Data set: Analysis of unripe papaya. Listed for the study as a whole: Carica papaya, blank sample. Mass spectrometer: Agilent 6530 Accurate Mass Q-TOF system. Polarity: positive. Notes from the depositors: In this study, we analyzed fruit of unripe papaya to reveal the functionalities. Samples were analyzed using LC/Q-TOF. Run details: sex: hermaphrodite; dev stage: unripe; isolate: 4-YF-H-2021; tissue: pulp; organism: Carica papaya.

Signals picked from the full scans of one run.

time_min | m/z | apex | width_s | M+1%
19.78 | 241.206 | 3.7e3 | 2 | 37
19.82 | 198.938 | 1.2e3 | 2 | -
19.83 | 149.952 | 1.5e3 | 10 | -
19.85 | 223.987 | 1.9e3 | 6 | -
19.86 | 158.965 | 2.0e3 | 7 | -
19.87 | 129.053 | 1.4e3 | 8 | -
19.87 | 241.202 | 1.8e3 | 2 | -
19.90 | 182.970 | 1.4e3 | 8 | -
19.94 | 198.938 | 1.2e3 | 2 | -
19.96 | 158.962 | 1.9e3 | 2 | -
20.01 | 149.954 | 1.3e3 | 2 | -
20.02 | 164.135 | 2.0e3 | 14 | -
20.03 | 152.037 | 1.4e3 | 1 | -
20.04 | 128.025 | 1.3e3 | 3 | -
20.05 | 223.987 | 1.5e3 | 2 | -
20.09 | 309.227 | 2.4e3 | 8 | -
20.09 | 182.972 | 1.2e3 | 6 | -
20.12 | 129.053 | 1.6e3 | 16 | -
20.14 | 224.183 | 2.6e3 | 6 | -
20.16 | 309.224 | 2.3e3 | 4 | -
20.19 | 143.000 | 2.2e3 | 9 | -
20.19 | 128.024 | 1.2e3 | 16 | -
20.20 | 158.966 | 2.1e3 | 20 | -
20.27 | 143.002 | 2.0e3 | 4 | -
20.28 | 129.052 | 2.3e3 | 19 | -
20.28 | 158.964 | 1.7e3 | 2 | -
20.32 | 223.992 | 2.3e3 | 2 | -
20.32 | 125.986 | 3.8e3 | 63 | -
20.33 | 129.054 | 2.3e3 | 4 | -
20.34 | 143.001 | 2.2e3 | 21 | -
20.35 | 144.983 | 1.2e3 | 8 | -
20.35 | 149.953 | 1.5e3 | 7 | -
20.39 | 142.999 | 1.8e3 | 2 | -
20.44 | 112.007 | 2.2e3 | 129 | -
20.46 | 183.079 | 2.5e3 | 6 | -
20.46 | 158.966 | 1.9e3 | 22 | -
20.48 | 168.050 | 2.5e3 | 11 | -
20.48 | 223.988 | 2.0e3 | 38 | -
20.48 | 149.951 | 1.3e3 | 5 | -
20.50 | 182.970 | 1.3e3 | 6 | -
